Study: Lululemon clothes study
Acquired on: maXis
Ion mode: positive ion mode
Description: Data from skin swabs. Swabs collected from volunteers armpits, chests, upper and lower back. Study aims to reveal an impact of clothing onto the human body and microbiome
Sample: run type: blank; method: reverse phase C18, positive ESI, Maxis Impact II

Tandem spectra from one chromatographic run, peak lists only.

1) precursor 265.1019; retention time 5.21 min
mz 77.9288 | i 32
mz 105.0732 | i 183
mz 134.0162 | i 134
mz 136.0829 | i 204
mz 170.7919 | i 140
mz 203.0277 | i 145
mz 207.0542 | i 124
mz 221.1085 | i 161
mz 221.1588 | i 91
mz 223.1089 | i 113
mz 230.2084 | i 129
mz 233.2247 | i 102
mz 247.0956 | i 183
mz 249.0372 | i 107
mz 249.1467 | i 140
mz 265.1053 | i 999

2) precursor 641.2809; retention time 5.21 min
mz 215.1409 | i 75
mz 227.0608 | i 189
mz 227.1283 | i 290
mz 245.0708 | i 280
mz 263.0800 | i 232
mz 264.0766 | i 82
mz 283.0761 | i 75
mz 383.2013 | i 73
mz 415.1662 | i 189
mz 438.1957 | i 95
mz 453.1785 | i 290
mz 454.1754 | i 95
mz 471.1906 | i 322
mz 472.1893 | i 80
mz 497.2484 | i 68
mz 639.2639 | i 82
mz 639.3385 | i 122
mz 641.2832 | i 999

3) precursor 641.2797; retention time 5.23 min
mz 116.0613 | i 108
mz 171.1005 | i 149
mz 172.1059 | i 95
mz 227.0601 | i 155
mz 227.1261 | i 363
mz 245.0685 | i 319
mz 277.1427 | i 147
mz 301.0970 | i 139
mz 323.1842 | i 144
mz 346.1420 | i 100
mz 453.1776 | i 412
mz 454.1799 | i 144
mz 471.1907 | i 476
mz 472.1884 | i 165
mz 484.2644 | i 108
mz 638.3710 | i 155
mz 639.3442 | i 221
mz 641.2819 | i 999

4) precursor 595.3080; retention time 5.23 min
mz 91.0527 | i 121
mz 107.0522 | i 147
mz 193.1177 | i 136
mz 200.1152 | i 147
mz 227.0553 | i 191
mz 231.0518 | i 143
mz 249.1070 | i 136
mz 279.1049 | i 121
mz 297.2432 | i 158
mz 337.2412 | i 158
mz 371.1388 | i 125
mz 437.2160 | i 206
mz 499.2258 | i 125
mz 526.3763 | i 129
mz 577.2939 | i 136
mz 593.3318 | i 455
mz 593.4614 | i 125
mz 595.3059 | i 999

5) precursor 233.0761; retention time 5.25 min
mz 95.0522 | i 261
mz 153.0646 | i 126
mz 154.8982 | i 270
mz 156.9123 | i 243
mz 209.0506 | i 162
mz 215.0184 | i 270
mz 218.2455 | i 54
mz 226.0755 | i 153
mz 233.0796 | i 999

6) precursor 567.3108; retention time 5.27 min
mz 171.0809 | i 322
mz 173.0951 | i 339
mz 183.0868 | i 279
mz 251.1535 | i 279
mz 255.1204 | i 322
mz 278.1446 | i 279
mz 286.1997 | i 288
mz 289.1011 | i 440
mz 328.1498 | i 296
mz 359.1110 | i 347
mz 369.2235 | i 288
mz 379.2149 | i 398
mz 441.3236 | i 279
mz 447.1874 | i 390
mz 528.7921 | i 288
mz 565.3312 | i 889
mz 565.3729 | i 372
mz 567.3188 | i 999

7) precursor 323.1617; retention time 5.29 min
mz 85.0679 | i 264
mz 151.0801 | i 264
mz 161.0577 | i 264
mz 176.0801 | i 229
mz 185.0996 | i 236
mz 193.0845 | i 208
mz 195.0681 | i 312
mz 201.0912 | i 257
mz 209.1577 | i 236
mz 221.1023 | i 333
mz 227.0944 | i 194
mz 265.1733 | i 194
mz 276.1451 | i 208
mz 281.1180 | i 215
mz 314.6900 | i 194
mz 316.1436 | i 278
mz 321.2010 | i 395
mz 323.1660 | i 999

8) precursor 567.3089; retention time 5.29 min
mz 83.0431 | i 314
mz 173.1185 | i 296
mz 174.1077 | i 342
mz 181.0845 | i 342
mz 289.1820 | i 296
mz 291.1223 | i 333
mz 308.1289 | i 324
mz 329.1795 | i 305
mz 333.1539 | i 305
mz 334.1360 | i 361
mz 374.1412 | i 314
mz 409.2348 | i 333
mz 449.2697 | i 490
mz 531.2535 | i 379
mz 564.3390 | i 398
mz 565.2959 | i 638
mz 565.3706 | i 842
mz 567.3083 | i 999

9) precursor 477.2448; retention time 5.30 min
mz 143.1103 | i 279
mz 173.1316 | i 311
mz 217.1169 | i 262
mz 223.1002 | i 279
mz 225.0493 | i 295
mz 225.1658 | i 344
mz 231.1033 | i 328
mz 240.0866 | i 262
mz 245.0741 | i 270
mz 247.1423 | i 319
mz 251.1311 | i 295
mz 265.1125 | i 303
mz 317.1429 | i 303
mz 367.2053 | i 287
mz 443.2706 | i 262
mz 468.1982 | i 303
mz 469.2200 | i 270
mz 475.2732 | i 999

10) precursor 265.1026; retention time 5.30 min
mz 139.1101 | i 185
mz 141.0026 | i 179
mz 168.0699 | i 127
mz 179.0856 | i 127
mz 181.7981 | i 92
mz 183.1000 | i 179
mz 197.0507 | i 156
mz 246.1102 | i 144
mz 247.0890 | i 75
mz 248.0824 | i 185
mz 249.1468 | i 127
mz 265.1060 | i 999

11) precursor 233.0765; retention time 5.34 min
mz 153.1235 | i 129
mz 161.1335 | i 146
mz 178.0955 | i 129
mz 193.0015 | i 168
mz 194.8207 | i 34
mz 205.0386 | i 157
mz 211.1256 | i 129
mz 213.9185 | i 157
mz 215.1027 | i 213
mz 215.1231 | i 191
mz 217.0406 | i 174
mz 217.1198 | i 118
mz 233.0783 | i 999

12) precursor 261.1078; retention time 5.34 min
mz 109.0623 | i 155
mz 138.0972 | i 160
mz 143.1079 | i 129
mz 153.0865 | i 160
mz 163.0757 | i 166
mz 168.9955 | i 197
mz 201.1081 | i 145
mz 205.1926 | i 176
mz 225.1598 | i 135
mz 227.1544 | i 197
mz 232.1277 | i 129
mz 240.1051 | i 171
mz 242.1926 | i 140
mz 243.1543 | i 166
mz 243.1853 | i 93
mz 248.9865 | i 88
mz 251.0743 | i 155
mz 261.1092 | i 999

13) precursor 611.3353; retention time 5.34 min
mz 189.1148 | i 163
mz 193.0789 | i 167
mz 205.0500 | i 172
mz 227.1245 | i 196
mz 240.1390 | i 182
mz 240.1792 | i 172
mz 258.1220 | i 167
mz 280.1388 | i 172
mz 295.0567 | i 177
mz 311.2339 | i 167
mz 346.6646 | i 201
mz 532.7371 | i 163
mz 533.3010 | i 167
mz 597.3183 | i 210
mz 608.3356 | i 163
mz 609.3224 | i 244
mz 609.3538 | i 234
mz 611.3401 | i 999

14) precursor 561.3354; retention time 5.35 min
mz 97.0683 | i 215
mz 111.0785 | i 188
mz 185.1266 | i 210
mz 191.1000 | i 320
mz 224.9985 | i 221
mz 227.1621 | i 199
mz 245.1447 | i 188
mz 251.1168 | i 204
mz 311.1636 | i 193
mz 337.1026 | i 204
mz 373.2134 | i 237
mz 435.2444 | i 193
mz 442.7047 | i 193
mz 481.3089 | i 243
mz 508.3487 | i 232
mz 553.9642 | i 260
mz 559.3261 | i 298
mz 561.3408 | i 999

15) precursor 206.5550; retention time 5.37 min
mz 95.0500 | i 72
mz 105.0343 | i 999
mz 105.0770 | i 78
mz 106.0351 | i 161
mz 107.0387 | i 64
mz 112.9563 | i 75
mz 141.0899 | i 48
mz 160.9911 | i 196
mz 162.9891 | i 91
mz 178.7950 | i 59
mz 179.0013 | i 271
mz 184.0063 | i 86
mz 195.0480 | i 255
mz 197.0117 | i 419
mz 197.9993 | i 72
mz 198.0176 | i 46
mz 204.0576 | i 196
mz 204.9670 | i 62

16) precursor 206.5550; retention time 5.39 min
mz 105.0337 | i 999
mz 106.0337 | i 155
mz 149.0892 | i 111
mz 152.0558 | i 166
mz 160.9895 | i 194
mz 161.9941 | i 150
mz 165.9903 | i 105
mz 178.9975 | i 355
mz 190.1294 | i 117
mz 195.0472 | i 194
mz 196.9780 | i 166
mz 197.0082 | i 411
mz 198.0163 | i 122
mz 204.0512 | i 228

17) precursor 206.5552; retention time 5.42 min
mz 104.9855 | i 139
mz 105.0335 | i 999
mz 147.1168 | i 103
mz 151.1489 | i 144
mz 160.9721 | i 103
mz 160.9916 | i 155
mz 161.0984 | i 72
mz 179.0018 | i 221
mz 191.0012 | i 88
mz 195.0574 | i 170
mz 196.2524 | i 72
mz 196.9561 | i 160
mz 197.0110 | i 453
mz 197.0427 | i 190
mz 198.0145 | i 77
mz 198.1849 | i 77
mz 202.0189 | i 160
mz 204.0592 | i 144

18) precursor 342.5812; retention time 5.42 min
mz 98.9552 | i 109
mz 105.0331 | i 999
mz 125.1024 | i 146
mz 147.1240 | i 124
mz 149.0598 | i 729
mz 150.0651 | i 383
mz 153.0893 | i 106
mz 163.0887 | i 117
mz 182.9706 | i 106
mz 191.0990 | i 109
mz 230.9948 | i 113
mz 238.9986 | i 222
mz 251.1915 | i 106
mz 265.0133 | i 171
mz 269.0110 | i 157
mz 283.0264 | i 857
mz 285.0246 | i 292
mz 287.0262 | i 157

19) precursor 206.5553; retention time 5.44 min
mz 99.0405 | i 145
mz 105.0337 | i 999
mz 108.0376 | i 54
mz 109.1104 | i 109
mz 150.0589 | i 200
mz 160.9967 | i 286
mz 163.0150 | i 82
mz 167.0726 | i 91
mz 179.0018 | i 173
mz 187.1022 | i 159
mz 189.1152 | i 95
mz 195.0555 | i 123
mz 197.0076 | i 223
mz 197.0428 | i 127

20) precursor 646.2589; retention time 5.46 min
mz 95.0523 | i 105
mz 149.0605 | i 116
mz 150.0663 | i 87
mz 243.1797 | i 108
mz 299.0905 | i 90
mz 315.1266 | i 154
mz 329.1671 | i 128
mz 331.1869 | i 226
mz 333.2032 | i 164
mz 337.1036 | i 999
mz 338.1101 | i 275
mz 342.8274 | i 100
mz 417.2382 | i 90
mz 455.2720 | i 105
mz 485.2785 | i 126
mz 543.2283 | i 110
mz 629.3539 | i 103
mz 644.3872 | i 90

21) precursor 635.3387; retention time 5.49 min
mz 153.0904 | i 99
mz 175.0763 | i 91
mz 249.1095 | i 128
mz 313.2119 | i 121
mz 319.1917 | i 160
mz 319.2223 | i 168
mz 323.1526 | i 109
mz 337.1052 | i 530
mz 338.1037 | i 185
mz 361.2388 | i 94
mz 409.8267 | i 99
mz 447.2369 | i 178
mz 599.3101 | i 101
mz 619.3423 | i 94
mz 632.3655 | i 101
mz 633.3536 | i 128
mz 633.3878 | i 242
mz 635.3475 | i 999

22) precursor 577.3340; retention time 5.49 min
mz 133.1025 | i 279
mz 159.0826 | i 295
mz 189.0951 | i 319
mz 191.0700 | i 295
mz 201.1570 | i 311
mz 265.1395 | i 401
mz 266.1052 | i 303
mz 266.1312 | i 295
mz 267.1570 | i 377
mz 316.1688 | i 303
mz 337.1070 | i 819
mz 337.1428 | i 360
mz 338.1112 | i 369
mz 401.2301 | i 483
mz 409.2262 | i 303
mz 415.2265 | i 303
mz 575.3492 | i 450
mz 577.3364 | i 999

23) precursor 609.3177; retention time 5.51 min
mz 150.0660 | i 283
mz 163.1088 | i 265
mz 210.1228 | i 292
mz 287.1335 | i 309
mz 337.1024 | i 999
mz 387.1660 | i 274
mz 391.1010 | i 292
mz 403.1653 | i 283
mz 411.7031 | i 274
mz 427.3083 | i 274
mz 446.2400 | i 301
mz 485.3521 | i 283
mz 516.2188 | i 292
mz 573.4106 | i 327
mz 595.3137 | i 380
mz 607.3205 | i 460
mz 607.3658 | i 407
mz 607.3716 | i 327

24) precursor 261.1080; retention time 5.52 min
mz 107.0852 | i 139
mz 113.0613 | i 144
mz 161.0350 | i 37
mz 165.0910 | i 75
mz 165.1089 | i 102
mz 191.1771 | i 107
mz 207.0454 | i 134
mz 207.0712 | i 118
mz 207.1428 | i 128
mz 209.1454 | i 134
mz 245.2020 | i 107
mz 257.1025 | i 160
mz 261.1075 | i 999

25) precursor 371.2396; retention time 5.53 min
mz 97.0898 | i 85
mz 97.1020 | i 91
mz 125.0755 | i 96
mz 127.1118 | i 173
mz 143.1104 | i 88
mz 161.0831 | i 88
mz 171.0965 | i 170
mz 189.1136 | i 156
mz 193.1649 | i 88
mz 204.1813 | i 85
mz 227.0564 | i 133
mz 227.1328 | i 85
mz 239.0634 | i 85
mz 255.1267 | i 110
mz 266.9504 | i 102
mz 352.2304 | i 105
mz 369.2118 | i 96
mz 371.2430 | i 999

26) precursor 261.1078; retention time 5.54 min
mz 95.0871 | i 161
mz 97.0645 | i 166
mz 113.0581 | i 121
mz 127.0746 | i 161
mz 136.0688 | i 207
mz 198.1595 | i 207
mz 215.0912 | i 115
mz 217.0789 | i 149
mz 226.1891 | i 126
mz 227.1606 | i 166
mz 243.2104 | i 184
mz 250.1350 | i 172
mz 261.1108 | i 999

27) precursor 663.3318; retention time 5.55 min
mz 101.0602 | i 51
mz 189.1113 | i 83
mz 196.1211 | i 54
mz 227.1261 | i 76
mz 240.1485 | i 76
mz 245.1490 | i 71
mz 249.1097 | i 148
mz 335.2048 | i 54
mz 431.2075 | i 54
mz 437.2119 | i 101
mz 473.2711 | i 64
mz 475.2336 | i 104
mz 625.2894 | i 58
mz 643.4215 | i 65
mz 646.4081 | i 64
mz 661.2874 | i 58
mz 661.4090 | i 76
mz 663.3363 | i 999

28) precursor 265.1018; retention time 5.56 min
mz 119.0866 | i 577
mz 151.0728 | i 461
mz 173.1291 | i 634
mz 179.1816 | i 615
mz 193.1206 | i 423
mz 195.1049 | i 999
mz 199.0013 | i 461
mz 203.0616 | i 346
mz 204.1101 | i 653
mz 209.0821 | i 615
mz 224.1928 | i 442
mz 228.1551 | i 577
mz 235.0406 | i 538
mz 243.0892 | i 538
mz 245.2208 | i 519
mz 256.1455 | i 865
mz 263.0795 | i 384

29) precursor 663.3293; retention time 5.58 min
mz 177.0899 | i 383
mz 188.0784 | i 248
mz 197.0916 | i 262
mz 201.0942 | i 234
mz 237.1245 | i 290
mz 243.1514 | i 227
mz 247.0726 | i 227
mz 253.0855 | i 255
mz 309.2068 | i 290
mz 319.1964 | i 241
mz 323.1472 | i 609
mz 337.1089 | i 354
mz 371.1929 | i 241
mz 527.3184 | i 269
mz 625.4304 | i 241
mz 645.2291 | i 241
mz 661.3608 | i 340
mz 663.3304 | i 999

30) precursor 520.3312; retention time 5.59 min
mz 99.0483 | i 174
mz 135.1204 | i 184
mz 161.0578 | i 179
mz 184.0734 | i 999
mz 191.1084 | i 214
mz 191.1773 | i 194
mz 260.1259 | i 209
mz 262.0953 | i 169
mz 264.1822 | i 164
mz 273.1289 | i 194
mz 278.1245 | i 184
mz 309.1613 | i 174
mz 385.3254 | i 209
mz 392.7334 | i 209
mz 421.3153 | i 179
mz 498.4880 | i 219
mz 511.2270 | i 184
mz 518.3050 | i 273

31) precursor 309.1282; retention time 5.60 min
mz 97.0645 | i 23
mz 105.0712 | i 23
mz 109.0998 | i 31
mz 163.1140 | i 26
mz 169.0862 | i 24
mz 223.0642 | i 23
mz 245.0712 | i 43
mz 253.1013 | i 25
mz 263.2217 | i 26
mz 268.1850 | i 24
mz 275.1997 | i 41
mz 293.1754 | i 26
mz 293.2115 | i 115
mz 294.2182 | i 31
mz 307.1526 | i 33
mz 307.1870 | i 26
mz 307.2140 | i 37
mz 309.1304 | i 999

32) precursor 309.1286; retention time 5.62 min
mz 91.0546 | i 26
mz 95.0502 | i 33
mz 123.0825 | i 29
mz 131.0746 | i 27
mz 139.0796 | i 33
mz 177.1322 | i 39
mz 191.0918 | i 26
mz 199.9802 | i 39
mz 258.7497 | i 26
mz 263.1990 | i 27
mz 266.1667 | i 34
mz 272.0372 | i 33
mz 275.1955 | i 30
mz 283.9199 | i 27
mz 293.2117 | i 232
mz 293.2551 | i 29
mz 294.2118 | i 44
mz 309.1310 | i 999

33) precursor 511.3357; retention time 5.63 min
mz 95.0094 | i 129
mz 107.0855 | i 142
mz 125.0933 | i 125
mz 145.0466 | i 158
mz 157.1018 | i 178
mz 164.0436 | i 117
mz 167.1084 | i 174
mz 173.1238 | i 121
mz 191.1414 | i 117
mz 202.9992 | i 121
mz 211.1808 | i 154
mz 233.0755 | i 138
mz 293.1682 | i 129
mz 296.9996 | i 117
mz 320.8600 | i 129
mz 477.3488 | i 133
mz 509.2819 | i 239
mz 511.3400 | i 999

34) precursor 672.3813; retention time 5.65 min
mz 93.0705 | i 642
mz 155.0742 | i 624
mz 165.1319 | i 589
mz 187.1453 | i 642
mz 237.1150 | i 696
mz 255.1410 | i 606
mz 291.1750 | i 660
mz 305.1507 | i 767
mz 319.1178 | i 642
mz 367.0335 | i 660
mz 373.1556 | i 678
mz 412.2809 | i 714
mz 417.2411 | i 696
mz 419.2546 | i 606
mz 529.2539 | i 731
mz 543.3103 | i 624
mz 639.4162 | i 642
mz 669.3812 | i 999

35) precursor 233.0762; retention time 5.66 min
mz 102.0313 | i 277
mz 131.0015 | i 269
mz 141.0972 | i 243
mz 151.0751 | i 201
mz 163.0807 | i 235
mz 170.0949 | i 185
mz 204.9416 | i 193
mz 210.1198 | i 311
mz 211.8177 | i 227
mz 215.0676 | i 168
mz 215.0997 | i 134
mz 217.1051 | i 210
mz 227.0643 | i 160
mz 233.0768 | i 999

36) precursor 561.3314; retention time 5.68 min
mz 160.0557 | i 927
mz 227.1285 | i 761
mz 252.1385 | i 808
mz 264.0877 | i 785
mz 285.1253 | i 761
mz 303.1499 | i 761
mz 317.1744 | i 785
mz 324.1819 | i 761
mz 357.2030 | i 761
mz 373.2072 | i 808
mz 392.6812 | i 927
mz 399.2250 | i 880
mz 400.2350 | i 808
mz 450.1729 | i 832
mz 461.2353 | i 761
mz 463.2638 | i 856
mz 541.3341 | i 832
mz 559.3000 | i 999

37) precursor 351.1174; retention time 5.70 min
mz 95.0133 | i 93
mz 98.9709 | i 90
mz 105.0711 | i 80
mz 155.0765 | i 86
mz 183.1135 | i 93
mz 211.0186 | i 90
mz 230.1024 | i 93
mz 239.1218 | i 93
mz 249.1406 | i 93
mz 254.1541 | i 104
mz 320.1718 | i 118
mz 325.1010 | i 124
mz 333.2267 | i 90
mz 335.2765 | i 100
mz 336.2654 | i 90
mz 348.8186 | i 86
mz 349.2353 | i 159
mz 351.1198 | i 999

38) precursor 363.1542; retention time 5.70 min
mz 107.0873 | i 343
mz 109.1060 | i 333
mz 113.0983 | i 354
mz 187.0119 | i 291
mz 217.0318 | i 312
mz 249.1437 | i 343
mz 252.2464 | i 302
mz 257.1472 | i 323
mz 265.0696 | i 312
mz 267.1129 | i 291
mz 268.1392 | i 291
mz 275.1532 | i 312
mz 294.1441 | i 333
mz 307.1518 | i 250
mz 310.1423 | i 333
mz 361.1758 | i 427
mz 361.2405 | i 375
mz 363.1565 | i 999

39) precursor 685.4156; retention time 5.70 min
mz 95.0424 | i 357
mz 107.0873 | i 326
mz 187.1508 | i 336
mz 191.0560 | i 377
mz 212.0701 | i 387
mz 227.1321 | i 530
mz 229.0975 | i 367
mz 239.1287 | i 336
mz 255.0883 | i 336
mz 356.1851 | i 357
mz 415.2341 | i 346
mz 419.1880 | i 346
mz 497.2453 | i 357
mz 520.2490 | i 357
mz 565.2897 | i 336
mz 683.3082 | i 367
mz 683.3735 | i 999
mz 683.4167 | i 571

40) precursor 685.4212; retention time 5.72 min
mz 137.1257 | i 149
mz 189.1152 | i 153
mz 208.1274 | i 162
mz 211.1145 | i 158
mz 213.1013 | i 286
mz 245.1463 | i 182
mz 277.1360 | i 158
mz 279.1454 | i 240
mz 296.1564 | i 178
mz 301.2157 | i 162
mz 379.2044 | i 158
mz 379.2633 | i 166
mz 417.2461 | i 158
mz 423.6858 | i 158
mz 511.3386 | i 170
mz 540.8125 | i 191
mz 683.3868 | i 568
mz 685.4261 | i 999

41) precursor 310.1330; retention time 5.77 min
mz 85.0661 | i 202
mz 145.0994 | i 191
mz 151.0777 | i 169
mz 165.0944 | i 169
mz 193.1237 | i 710
mz 194.1237 | i 202
mz 217.1991 | i 207
mz 230.0511 | i 175
mz 238.1712 | i 191
mz 249.1438 | i 191
mz 251.1912 | i 197
mz 253.1931 | i 186
mz 275.2128 | i 180
mz 287.0761 | i 180
mz 291.1932 | i 295
mz 293.2118 | i 366
mz 294.2091 | i 246
mz 310.1351 | i 999

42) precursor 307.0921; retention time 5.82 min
mz 106.0349 | i 235
mz 109.0970 | i 227
mz 114.0642 | i 439
mz 127.0994 | i 219
mz 164.0796 | i 219
mz 165.0929 | i 309
mz 181.1278 | i 260
mz 219.1468 | i 227
mz 245.1906 | i 244
mz 255.1015 | i 203
mz 264.1177 | i 219
mz 273.1786 | i 203
mz 274.1504 | i 252
mz 279.1587 | i 211
mz 279.1853 | i 260
mz 291.1913 | i 463
mz 305.2041 | i 211
mz 307.0949 | i 999

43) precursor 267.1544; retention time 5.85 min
mz 97.9711 | i 144
mz 121.1038 | i 223
mz 140.0160 | i 126
mz 155.0072 | i 150
mz 191.2214 | i 144
mz 203.1753 | i 114
mz 217.0379 | i 126
mz 221.1884 | i 205
mz 223.2011 | i 217
mz 249.1440 | i 120
mz 249.1803 | i 205
mz 249.2163 | i 150
mz 251.1977 | i 120
mz 258.1480 | i 229
mz 261.0647 | i 120
mz 263.1281 | i 187
mz 265.1769 | i 138
mz 267.1570 | i 999

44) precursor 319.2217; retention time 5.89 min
mz 113.0602 | i 138
mz 165.0629 | i 150
mz 179.0643 | i 179
mz 183.1162 | i 85
mz 203.1126 | i 118
mz 226.0722 | i 110
mz 233.0784 | i 85
mz 251.1343 | i 114
mz 255.1138 | i 130
mz 259.0637 | i 93
mz 275.1367 | i 106
mz 290.1616 | i 102
mz 299.2035 | i 118
mz 301.2101 | i 288
mz 302.2143 | i 114
mz 302.9597 | i 126
mz 317.1607 | i 134
mz 319.2252 | i 999

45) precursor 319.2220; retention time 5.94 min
mz 155.0867 | i 162
mz 161.1363 | i 78
mz 167.1086 | i 123
mz 169.0631 | i 156
mz 175.1107 | i 97
mz 176.0263 | i 175
mz 191.0425 | i 195
mz 193.1651 | i 195
mz 217.0821 | i 182
mz 279.2019 | i 136
mz 285.0959 | i 201
mz 291.1059 | i 97
mz 299.2591 | i 156
mz 300.1590 | i 143
mz 301.1051 | i 130
mz 301.2108 | i 182
mz 317.1790 | i 117
mz 319.2239 | i 999

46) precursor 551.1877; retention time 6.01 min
mz 93.0646 | i 143
mz 105.0312 | i 209
mz 135.0391 | i 131
mz 149.0593 | i 999
mz 149.0842 | i 147
mz 150.0658 | i 237
mz 169.1196 | i 176
mz 193.0847 | i 340
mz 193.1341 | i 160
mz 244.1363 | i 143
mz 245.2172 | i 135
mz 274.1628 | i 135
mz 341.1086 | i 151
mz 351.2213 | i 139
mz 360.2016 | i 151
mz 509.2466 | i 143
mz 549.3478 | i 242
mz 549.3799 | i 197

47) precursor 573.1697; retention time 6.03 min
mz 173.1420 | i 58
mz 213.1066 | i 65
mz 223.0937 | i 60
mz 233.0768 | i 63
mz 235.1167 | i 56
mz 243.1294 | i 58
mz 272.1322 | i 56
mz 301.1355 | i 68
mz 307.2276 | i 68
mz 313.2688 | i 142
mz 365.1364 | i 253
mz 371.2423 | i 61
mz 418.0591 | i 65
mz 537.3698 | i 58
mz 555.2984 | i 82
mz 566.3079 | i 68
mz 571.3545 | i 61
mz 573.1749 | i 999

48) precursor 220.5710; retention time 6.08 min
mz 105.0334 | i 999
mz 106.0359 | i 261
mz 113.0644 | i 185
mz 160.9936 | i 232
mz 163.0781 | i 282
mz 173.0216 | i 135
mz 173.1499 | i 118
mz 178.9992 | i 185
mz 182.9707 | i 110
mz 189.0436 | i 105
mz 197.0106 | i 417
mz 209.0653 | i 531
mz 211.0273 | i 118
mz 212.9817 | i 139
mz 215.0224 | i 687
mz 216.0258 | i 240
mz 218.0701 | i 143
mz 219.0373 | i 177

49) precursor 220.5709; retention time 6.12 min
mz 105.0328 | i 999
mz 113.0599 | i 120
mz 160.9761 | i 102
mz 160.9940 | i 94
mz 163.0448 | i 80
mz 163.0770 | i 131
mz 163.9896 | i 80
mz 164.0738 | i 65
mz 165.1623 | i 113
mz 179.0024 | i 182
mz 197.0110 | i 243
mz 203.1093 | i 94
mz 207.0477 | i 102
mz 209.0657 | i 236
mz 214.9854 | i 113
mz 215.0226 | i 447
mz 219.0118 | i 98
mz 219.0662 | i 131

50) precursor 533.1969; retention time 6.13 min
mz 105.0318 | i 583
mz 150.1290 | i 143
mz 160.9895 | i 227
mz 163.0761 | i 193
mz 175.0757 | i 143
mz 240.0892 | i 143
mz 278.1602 | i 151
mz 302.1108 | i 197
mz 305.1710 | i 147
mz 362.1256 | i 999
mz 363.1340 | i 269
mz 374.1134 | i 218
mz 381.1003 | i 239
mz 399.1070 | i 193
mz 401.1329 | i 147
mz 503.1352 | i 562
mz 521.1472 | i 348
mz 522.1480 | i 201

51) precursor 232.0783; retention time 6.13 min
mz 83.0810 | i 115
mz 105.0334 | i 594
mz 106.0365 | i 84
mz 157.0515 | i 115
mz 160.0858 | i 88
mz 160.9910 | i 240
mz 163.0734 | i 152
mz 179.0034 | i 179
mz 191.0555 | i 95
mz 191.0803 | i 81
mz 196.9581 | i 81
mz 197.0118 | i 496
mz 198.0115 | i 108
mz 202.0181 | i 81
mz 209.0631 | i 203
mz 215.0204 | i 999
mz 216.0287 | i 169
mz 218.0682 | i 132

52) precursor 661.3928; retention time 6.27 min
mz 89.0590 | i 119
mz 223.1306 | i 158
mz 261.1018 | i 92
mz 323.2061 | i 96
mz 343.2176 | i 88
mz 393.2373 | i 98
mz 423.1954 | i 111
mz 451.2318 | i 108
mz 454.3366 | i 82
mz 475.3395 | i 98
mz 571.6712 | i 84
mz 595.3250 | i 100
mz 646.4592 | i 96
mz 657.3445 | i 121
mz 658.9172 | i 213
mz 659.3717 | i 88
mz 659.4156 | i 123
mz 661.3926 | i 999

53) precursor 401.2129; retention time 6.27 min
mz 83.0485 | i 264
mz 113.0284 | i 264
mz 121.0636 | i 264
mz 141.0200 | i 470
mz 149.0577 | i 284
mz 159.0292 | i 774
mz 187.0263 | i 411
mz 215.0181 | i 999
mz 231.1366 | i 284
mz 245.1396 | i 421
mz 252.0440 | i 372
mz 269.0955 | i 323
mz 271.0794 | i 304
mz 271.1477 | i 264
mz 277.0924 | i 294
mz 283.2222 | i 284
mz 313.9874 | i 323
mz 401.2082 | i 333

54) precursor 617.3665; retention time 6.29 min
mz 89.0609 | i 167
mz 133.0854 | i 290
mz 163.1104 | i 108
mz 189.1086 | i 158
mz 191.1523 | i 103
mz 239.1249 | i 117
mz 251.1270 | i 100
mz 254.1446 | i 111
mz 337.1033 | i 243
mz 337.1607 | i 117
mz 389.2167 | i 105
mz 436.2256 | i 105
mz 581.3840 | i 105
mz 614.3571 | i 123
mz 615.1007 | i 111
mz 615.3538 | i 149
mz 615.4032 | i 208
mz 617.3678 | i 999

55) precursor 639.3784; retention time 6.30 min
mz 149.0942 | i 214
mz 184.0688 | i 131
mz 213.0456 | i 131
mz 246.1384 | i 123
mz 267.1585 | i 163
mz 291.2311 | i 198
mz 307.1963 | i 143
mz 341.2576 | i 190
mz 363.6763 | i 131
mz 365.3150 | i 139
mz 466.2655 | i 131
mz 509.3462 | i 127
mz 521.3170 | i 127
mz 551.4783 | i 131
mz 621.4048 | i 131
mz 637.3608 | i 254
mz 637.4000 | i 222
mz 639.3825 | i 999

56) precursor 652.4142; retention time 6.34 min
mz 157.1023 | i 171
mz 184.0737 | i 999
mz 215.1414 | i 191
mz 233.1535 | i 166
mz 242.1593 | i 186
mz 297.1961 | i 186
mz 307.2078 | i 181
mz 318.1805 | i 191
mz 337.0994 | i 176
mz 338.1181 | i 166
mz 349.2050 | i 181
mz 353.2400 | i 281
mz 373.2070 | i 171
mz 420.8259 | i 171
mz 429.2507 | i 181
mz 606.3475 | i 171
mz 637.3865 | i 176
mz 652.4176 | i 758

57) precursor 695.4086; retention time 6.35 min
mz 165.1299 | i 211
mz 187.0970 | i 232
mz 242.1624 | i 232
mz 363.2219 | i 324
mz 365.1335 | i 380
mz 379.1484 | i 338
mz 385.2091 | i 246
mz 417.2996 | i 246
mz 418.3172 | i 232
mz 465.1539 | i 253
mz 477.2840 | i 267
mz 508.3160 | i 225
mz 546.7388 | i 253
mz 553.2071 | i 232
mz 692.3986 | i 317
mz 693.4116 | i 260
mz 693.4681 | i 422
mz 695.4189 | i 999

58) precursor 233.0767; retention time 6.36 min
mz 180.0092 | i 226
mz 203.0620 | i 101
mz 217.0968 | i 180
mz 223.1002 | i 172
mz 233.0773 | i 999

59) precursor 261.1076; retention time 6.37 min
mz 105.0692 | i 562
mz 113.0604 | i 968
mz 127.0815 | i 718
mz 209.1515 | i 781
mz 217.0440 | i 999
mz 243.9256 | i 656
mz 245.1120 | i 999

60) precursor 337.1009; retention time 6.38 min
mz 109.0644 | i 918
mz 125.0933 | i 270
mz 137.0905 | i 783
mz 138.0318 | i 567
mz 191.0230 | i 567
mz 193.1040 | i 918
mz 196.1378 | i 459
mz 202.9822 | i 648
mz 246.1416 | i 756
mz 279.0917 | i 783
mz 291.2022 | i 405
mz 292.1972 | i 432
mz 305.1753 | i 702
mz 319.2924 | i 756
mz 320.2147 | i 567
mz 323.1042 | i 783
mz 334.3765 | i 513
mz 335.2256 | i 999

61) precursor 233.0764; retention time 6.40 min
mz 99.0759 | i 101
mz 135.1202 | i 163
mz 153.0051 | i 176
mz 177.1346 | i 195
mz 187.9252 | i 132
mz 214.9331 | i 126
mz 233.0782 | i 999

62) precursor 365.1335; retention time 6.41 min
mz 85.0678 | i 228
mz 99.0818 | i 250
mz 133.9813 | i 176
mz 143.0625 | i 228
mz 161.0879 | i 257
mz 189.1146 | i 198
mz 191.0475 | i 301
mz 201.0995 | i 191
mz 210.1076 | i 191
mz 236.0489 | i 213
mz 245.1424 | i 198
mz 263.0897 | i 257
mz 264.1331 | i 228
mz 276.0919 | i 206
mz 345.1458 | i 191
mz 349.1940 | i 250
mz 363.2531 | i 999
mz 365.1364 | i 992

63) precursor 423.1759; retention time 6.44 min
mz 123.0437 | i 166
mz 125.0955 | i 218
mz 133.0886 | i 307
mz 153.1260 | i 192
mz 181.1275 | i 173
mz 187.0283 | i 173
mz 231.0676 | i 199
mz 246.0759 | i 192
mz 263.2150 | i 256
mz 264.2338 | i 230
mz 269.1412 | i 173
mz 274.1301 | i 211
mz 280.7910 | i 224
mz 293.1988 | i 179
mz 301.1391 | i 410
mz 365.1666 | i 179
mz 382.7221 | i 192
mz 423.1771 | i 999

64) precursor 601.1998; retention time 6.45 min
mz 169.1199 | i 62
mz 173.1344 | i 64
mz 175.1026 | i 62
mz 177.0952 | i 62
mz 233.0788 | i 186
mz 234.0819 | i 75
mz 294.1785 | i 67
mz 337.1089 | i 65
mz 356.7222 | i 71
mz 363.2562 | i 62
mz 378.7007 | i 73
mz 381.0995 | i 104
mz 382.0945 | i 116
mz 479.1684 | i 80
mz 537.3718 | i 69
mz 575.8026 | i 78
mz 581.4100 | i 89
mz 601.2073 | i 999

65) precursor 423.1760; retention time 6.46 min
mz 91.0547 | i 142
mz 101.0962 | i 150
mz 117.0913 | i 142
mz 178.1622 | i 154
mz 207.0398 | i 125
mz 229.0676 | i 166
mz 265.1736 | i 121
mz 270.1552 | i 133
mz 279.2383 | i 158
mz 301.1418 | i 187
mz 313.0603 | i 129
mz 383.1511 | i 125
mz 400.2518 | i 150
mz 400.3036 | i 129
mz 405.2013 | i 129
mz 408.3362 | i 137
mz 413.6614 | i 129
mz 423.1810 | i 999

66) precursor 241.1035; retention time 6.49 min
mz 116.1512 | i 139
mz 131.0948 | i 929
mz 197.0196 | i 395
mz 223.1320 | i 767
mz 239.1306 | i 581
mz 241.1027 | i 999

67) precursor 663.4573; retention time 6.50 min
mz 177.1238 | i 85
mz 184.0736 | i 94
mz 247.1355 | i 65
mz 249.2186 | i 67
mz 279.2274 | i 65
mz 285.0578 | i 73
mz 333.1750 | i 69
mz 345.2009 | i 92
mz 348.2379 | i 67
mz 365.1288 | i 77
mz 388.4776 | i 67
mz 408.2907 | i 73
mz 425.2308 | i 67
mz 451.2549 | i 67
mz 660.4521 | i 69
mz 661.3863 | i 75
mz 661.4510 | i 130
mz 663.4649 | i 999

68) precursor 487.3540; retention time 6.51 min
mz 205.0667 | i 119
mz 213.1062 | i 132
mz 221.1388 | i 119
mz 225.1026 | i 160
mz 245.1141 | i 140
mz 255.1005 | i 152
mz 265.1663 | i 115
mz 273.1412 | i 156
mz 303.1115 | i 119
mz 341.1685 | i 127
mz 373.0011 | i 136
mz 379.2036 | i 181
mz 381.1450 | i 132
mz 385.2212 | i 136
mz 427.2825 | i 127
mz 485.1666 | i 144
mz 485.3412 | i 156
mz 487.3573 | i 999

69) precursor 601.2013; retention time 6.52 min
mz 133.0849 | i 114
mz 167.0980 | i 114
mz 181.0819 | i 103
mz 209.0474 | i 111
mz 213.1154 | i 108
mz 233.0775 | i 161
mz 258.0581 | i 103
mz 263.1537 | i 100
mz 312.1375 | i 97
mz 381.0925 | i 360
mz 393.1950 | i 97
mz 410.1932 | i 120
mz 481.3022 | i 103
mz 547.3519 | i 97
mz 590.2710 | i 103
mz 599.3127 | i 105
mz 599.3893 | i 149
mz 601.2039 | i 999

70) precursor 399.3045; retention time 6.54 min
mz 141.0878 | i 139
mz 141.1658 | i 100
mz 160.9743 | i 108
mz 179.1496 | i 100
mz 238.1312 | i 96
mz 251.1312 | i 131
mz 301.0873 | i 96
mz 310.1984 | i 96
mz 333.1249 | i 100
mz 349.1535 | i 112
mz 355.1815 | i 100
mz 357.1772 | i 96
mz 382.3210 | i 143
mz 382.4612 | i 108
mz 383.2951 | i 116
mz 397.2054 | i 104
mz 397.2880 | i 224
mz 399.3059 | i 999

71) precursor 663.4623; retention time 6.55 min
mz 139.1126 | i 37
mz 184.0710 | i 33
mz 251.1504 | i 37
mz 259.1986 | i 33
mz 277.1789 | i 34
mz 279.1918 | i 34
mz 319.1361 | i 42
mz 356.2411 | i 35
mz 361.2767 | i 34
mz 363.2855 | i 68
mz 365.1366 | i 79
mz 409.2263 | i 41
mz 446.1479 | i 34
mz 660.3305 | i 34
mz 660.5082 | i 41
mz 661.3705 | i 46
mz 661.6243 | i 34
mz 663.4660 | i 999

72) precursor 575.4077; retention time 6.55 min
mz 133.0864 | i 43
mz 149.1405 | i 41
mz 150.0954 | i 46
mz 183.1057 | i 42
mz 203.1497 | i 41
mz 274.1370 | i 45
mz 318.1762 | i 42
mz 335.2222 | i 42
mz 440.1572 | i 42
mz 452.5179 | i 42
mz 467.7723 | i 46
mz 515.1024 | i 54
mz 541.8407 | i 43
mz 572.8582 | i 42
mz 573.3469 | i 58
mz 573.3978 | i 80
mz 573.4827 | i 43
mz 575.4160 | i 999

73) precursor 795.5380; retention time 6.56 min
mz 95.0872 | i 50
mz 134.0900 | i 43
mz 197.0929 | i 50
mz 203.1412 | i 54
mz 233.0726 | i 40
mz 288.1605 | i 39
mz 397.1741 | i 39
mz 401.1369 | i 50
mz 411.3238 | i 46
mz 521.3176 | i 43
mz 592.3055 | i 43
mz 735.1647 | i 59
mz 749.4670 | i 47
mz 780.3752 | i 47
mz 793.4249 | i 43
mz 793.4897 | i 87
mz 793.9566 | i 52
mz 795.5424 | i 999

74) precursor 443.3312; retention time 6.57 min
mz 85.1009 | i 70
mz 111.0826 | i 73
mz 113.1321 | i 68
mz 125.0620 | i 70
mz 140.1077 | i 87
mz 161.0955 | i 70
mz 275.1332 | i 78
mz 315.2695 | i 78
mz 320.2322 | i 66
mz 333.3137 | i 102
mz 341.2464 | i 73
mz 356.1202 | i 66
mz 417.7781 | i 100
mz 425.3385 | i 107
mz 427.3614 | i 112
mz 432.7384 | i 63
mz 441.3163 | i 146
mz 443.3339 | i 999
